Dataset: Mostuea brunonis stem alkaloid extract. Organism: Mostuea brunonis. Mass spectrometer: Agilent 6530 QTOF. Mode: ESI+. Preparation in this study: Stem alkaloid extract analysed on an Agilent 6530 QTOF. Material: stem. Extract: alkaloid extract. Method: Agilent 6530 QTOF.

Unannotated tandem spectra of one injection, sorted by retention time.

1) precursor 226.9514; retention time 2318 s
strong (>30%): 119.0658
medium (5-30%): 100.9966 119.1315 133.0610 133.8781 146.9872 157.0839 157.1061 163.1042
weak (<5%): 103.0915

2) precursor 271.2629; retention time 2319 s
strong (>30%): 127.0581 202.0729
medium (5-30%): 106.0869 127.1641 157.8804 208.1072 224.2831 231.0973 242.1708 242.2018 251.8767 257.1031
weak (<5%): 106.1436 169.0073 173.7976 209.1720

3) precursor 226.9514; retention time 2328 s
strong (>30%): 116.9811 163.0747
medium (5-30%): 188.1510 203.0167

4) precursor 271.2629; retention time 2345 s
strong (>30%): 117.0649
medium (5-30%): 116.0540 150.0538 151.1026 199.1990 229.1964

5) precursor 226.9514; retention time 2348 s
strong (>30%): 126.3209 130.8091 134.2556
medium (5-30%): 103.2615 136.6622 149.0412 157.0618 178.5547 199.6318 213.6450 220.6852 223.1885

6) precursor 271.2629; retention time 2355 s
strong (>30%): 147.0738 269.0877
medium (5-30%): 225.1229 252.0256 255.0944 255.1308
weak (<5%): 123.9883 134.0598

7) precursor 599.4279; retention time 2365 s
strong (>30%): 189.0676
medium (5-30%): 112.9207 112.9601 133.0810 188.2062 210.0388 217.0062 260.9757 263.0590 297.8594 374.7124 406.8270 442.6584 525.9864 582.5010

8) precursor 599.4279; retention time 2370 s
strong (>30%): 576.5363
medium (5-30%): 103.1395 131.1140 196.0979 240.3015 244.9767 251.1451 310.7010 324.2874 330.2812 341.1884 422.1956 430.2493 453.2377 516.0538 561.2007 576.6069

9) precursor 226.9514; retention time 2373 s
strong (>30%): 106.0655
medium (5-30%): 107.8973 165.9277 183.9857 220.9842
weak (<5%): 113.9606 208.2223

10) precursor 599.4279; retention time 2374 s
strong (>30%): 279.9184 599.4363
medium (5-30%): 159.1716 210.0639 240.1505 262.0653 275.1236 278.8141 280.0309 280.0734 304.9390 353.8379 359.1501 389.9229 420.9322 451.7275 491.3300 574.0549 574.1401 574.2238 594.1520
weak (<5%): 239.0457 262.0992 267.8085 305.1234 311.7805 419.8311 514.7222

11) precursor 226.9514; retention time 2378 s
strong (>30%): 135.1016 143.0557 143.0799 209.1717
medium (5-30%): 116.0963 142.9702

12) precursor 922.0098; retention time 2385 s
strong (>30%): 131.8764 135.0024 158.9615 226.9424 330.2463 381.1150 452.1774 657.0175
medium (5-30%): 131.0173 131.8987 136.1099 188.9292 228.8971 284.9879 320.0568 330.3352 378.1798 380.9302 394.9684 415.9184 474.9185 512.3525 512.3978 590.0031 707.5450 753.5523 853.0932 861.8902

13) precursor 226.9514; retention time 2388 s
strong (>30%): 114.0897
medium (5-30%): 128.8408 131.9787 163.2014 179.9435 186.1096 186.1789

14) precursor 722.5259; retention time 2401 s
strong (>30%): 151.1416 181.0281 317.1952 351.0313 384.1288 385.0267 385.2835 440.2052 441.1971 480.2735 495.2579 499.1299 663.4452
medium (5-30%): 213.1002 245.8183 252.9613 317.2477 320.8390 343.7210 351.0968 351.1500 387.1266 441.3769 497.1873 531.2321 592.4500 616.0282 663.6890

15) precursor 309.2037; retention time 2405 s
strong (>30%): 154.0682
medium (5-30%): 113.0375 191.1666 209.7936 237.9765

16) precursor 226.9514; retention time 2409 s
strong (>30%): 105.0295 108.0395
medium (5-30%): 105.1258 108.0917 126.1084 132.8858 171.9127 171.9337 190.0448 209.1320

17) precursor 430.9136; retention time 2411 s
strong (>30%): 179.1827
medium (5-30%): 109.9417 137.0051 163.0376 319.1804 324.3932 332.9065 339.3143 392.3837 406.9749 428.3984
weak (<5%): 394.9331

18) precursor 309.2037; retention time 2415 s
strong (>30%): 109.0853
medium (5-30%): 122.0582 252.2730 277.9166
weak (<5%): 305.8781

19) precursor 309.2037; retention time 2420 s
strong (>30%): 221.1032 222.0831
medium (5-30%): 118.1565 156.0928 170.0936 170.7960 172.8501 221.1814 222.2196 249.2994 250.7943 282.1686 296.2312
weak (<5%): 104.9481 120.8583 138.0932 173.7967 222.1852 264.0134 297.0348 305.1636

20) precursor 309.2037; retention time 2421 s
strong (>30%): 191.0771
medium (5-30%): 115.0465 161.9841 166.0684 191.1373 271.0935
weak (<5%): 113.1002 209.2132 270.1248 285.3538

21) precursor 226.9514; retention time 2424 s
strong (>30%): 112.3099 168.2324 170.6075 170.6312 190.4240 205.6826
medium (5-30%): 112.0907 170.7104 196.6062 199.6884 212.1649 217.5876

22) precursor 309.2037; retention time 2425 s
strong (>30%): 209.1028 250.1126
medium (5-30%): 130.9528 222.7518 222.7886 264.1625 266.1047
weak (<5%): 120.8364

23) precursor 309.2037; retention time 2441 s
strong (>30%): 177.0698 198.8518 222.1079 222.2662
medium (5-30%): 157.1510 234.0641 303.7557

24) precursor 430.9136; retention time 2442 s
strong (>30%): 328.1984
medium (5-30%): 117.0628 183.2125 204.2462 234.0291 328.3682 405.9004
weak (<5%): 361.7215

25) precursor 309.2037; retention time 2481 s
strong (>30%): 120.0787 220.0885 223.0922
medium (5-30%): 183.0956 199.0867 220.1460 220.2137 223.1263 234.8073 234.8416 234.8684 256.7493 263.0884 293.1100 293.2135

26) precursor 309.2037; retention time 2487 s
strong (>30%): 115.0536 220.1372
medium (5-30%): 103.9005 228.1073 260.9508 283.7010 286.2407 288.8390

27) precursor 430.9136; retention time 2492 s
strong (>30%): 144.9294 305.1198
medium (5-30%): 209.0208 212.9798 223.8023 231.0757 257.9620 305.1849 340.3349 341.2600

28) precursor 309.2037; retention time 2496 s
strong (>30%): 102.0494 121.0866
medium (5-30%): 121.1567 180.0775 181.0628 181.1668 281.7730 298.9861
weak (<5%): 102.1101 126.9056 140.8352 196.2108

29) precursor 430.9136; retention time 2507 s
strong (>30%): 105.0698 144.9243 158.9626 365.1833
medium (5-30%): 108.0119 184.0322 228.7650 237.9055 270.1234 356.6756 365.3254

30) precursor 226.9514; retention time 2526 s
strong (>30%): 154.0672 178.6101 211.5719
medium (5-30%): 107.5317 115.9613 198.7131 213.2328 223.6736

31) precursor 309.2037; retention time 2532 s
strong (>30%): 256.0830
medium (5-30%): 164.0715 192.9077 242.1641 256.1368 256.1720 261.1745 263.1620 283.0613 289.0316

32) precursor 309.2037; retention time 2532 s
strong (>30%): 105.0242 123.8411 160.0719 208.1140 224.2341 297.8596

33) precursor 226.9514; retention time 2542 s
strong (>30%): 120.9844 160.5238 172.5838 197.6580 217.9545

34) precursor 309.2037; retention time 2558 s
strong (>30%): 168.0760 253.0745
medium (5-30%): 168.1651 171.9864 181.0638 229.8553 288.2381

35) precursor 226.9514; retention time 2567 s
strong (>30%): 120.0754
medium (5-30%): 111.9264 120.1074 139.9897 151.1958 158.0980 158.1383 178.9399 189.7849 190.1417 200.9162 215.1384

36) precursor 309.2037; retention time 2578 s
strong (>30%): 181.0792
medium (5-30%): 121.9433 123.8567 133.0942 171.1862 181.1740 192.8351 221.1010 221.2622 245.8088 251.0702 272.7918 288.8691

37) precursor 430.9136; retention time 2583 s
strong (>30%): 122.0958 251.1075 301.0257
medium (5-30%): 122.1393 127.9208 141.0338 151.8756 162.1617 163.8779 165.9626 171.9112 234.7539 236.0452 251.1480 280.9178 290.6931 300.1012 301.1244 304.2969 327.2230 370.2645 405.0419 419.1817 427.1989

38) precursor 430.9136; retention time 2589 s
strong (>30%): 124.1053 135.1124 136.8712 303.9442
medium (5-30%): 101.0748 113.8918 143.0755 159.9136 221.9270 266.7349 277.0723 292.1397 296.1609 303.9863 306.1534 311.0495 352.1503 388.7245 414.2061 428.7591 428.8131

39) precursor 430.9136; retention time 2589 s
strong (>30%): 334.8169
medium (5-30%): 121.8820 230.8242 277.0019 278.0549 279.2249 299.7368 334.8792 387.3464 396.3312 421.9303 422.2011
weak (<5%): 162.1597 297.0424

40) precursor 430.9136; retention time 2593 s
strong (>30%): 158.9598
medium (5-30%): 133.1272 144.0724 146.1153 159.0075 190.8479 198.8848 230.0871 310.3285 321.9827 359.2170 359.2579 359.3851 388.3763 393.0196 426.4211

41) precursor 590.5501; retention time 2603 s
strong (>30%): 120.9997 384.1654 564.3507
medium (5-30%): 121.0542 174.0303 231.1195 250.2647 306.2310 358.7134 376.2758 430.5180 449.3896 461.4383 490.7953 530.5687 531.6443

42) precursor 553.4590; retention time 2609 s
strong (>30%): 158.9614 217.0747 353.2028
medium (5-30%): 144.9358 144.9652 149.0286 159.0598 172.0206 204.0202 223.1244 237.0944 237.1327 240.3052 293.9330 326.1265 333.2515 336.9857 353.2816 357.0129 376.4435 449.7169 488.5383 511.0406 549.7612

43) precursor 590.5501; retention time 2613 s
strong (>30%): 168.9665 200.8911 213.2704 217.2469 244.8771 260.1270 327.0721 376.2395 424.8675 505.0867 574.6872
medium (5-30%): 141.1022 232.1181 247.8914 260.1735 263.1404 275.8463 333.9042 354.2856 402.7758 446.4507 473.6880 507.7514

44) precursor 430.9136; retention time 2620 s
strong (>30%): 260.1303
medium (5-30%): 130.0611 144.8586 167.9299 190.0715 260.2757 339.3483 365.6875 408.3511

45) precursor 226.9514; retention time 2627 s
strong (>30%): 108.9407 129.0640 129.1561 130.8432 162.2070 224.9417

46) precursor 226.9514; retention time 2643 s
strong (>30%): 140.8316 163.8924 191.2062 201.1705

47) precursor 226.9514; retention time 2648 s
strong (>30%): 101.0513
medium (5-30%): 105.9544 120.8533 164.2095 205.8350 219.9297

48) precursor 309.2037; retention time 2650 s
strong (>30%): 106.0715
medium (5-30%): 111.0776 122.0511 156.9243 163.1465 298.8564
weak (<5%): 253.1257

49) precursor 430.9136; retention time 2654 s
strong (>30%): 302.1139
medium (5-30%): 140.1239 164.0903 173.2143 193.9475 198.9887 205.0663 209.8549 241.0708 279.3260 286.0263 300.2928 302.2408 302.3209

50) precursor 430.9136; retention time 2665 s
strong (>30%): 146.9236 155.0679 212.9238
medium (5-30%): 134.9151 146.9688 155.1095 155.1519 229.0405 268.0450 296.1418 319.6967 321.9054 337.7488 377.6523 395.2638

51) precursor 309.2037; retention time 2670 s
strong (>30%): 106.9892 182.0826 220.1123 300.1985
medium (5-30%): 132.8597 139.0696 182.1919 186.1421 186.1750 187.8595 204.8546 225.1095 263.1130 263.1617 285.0032
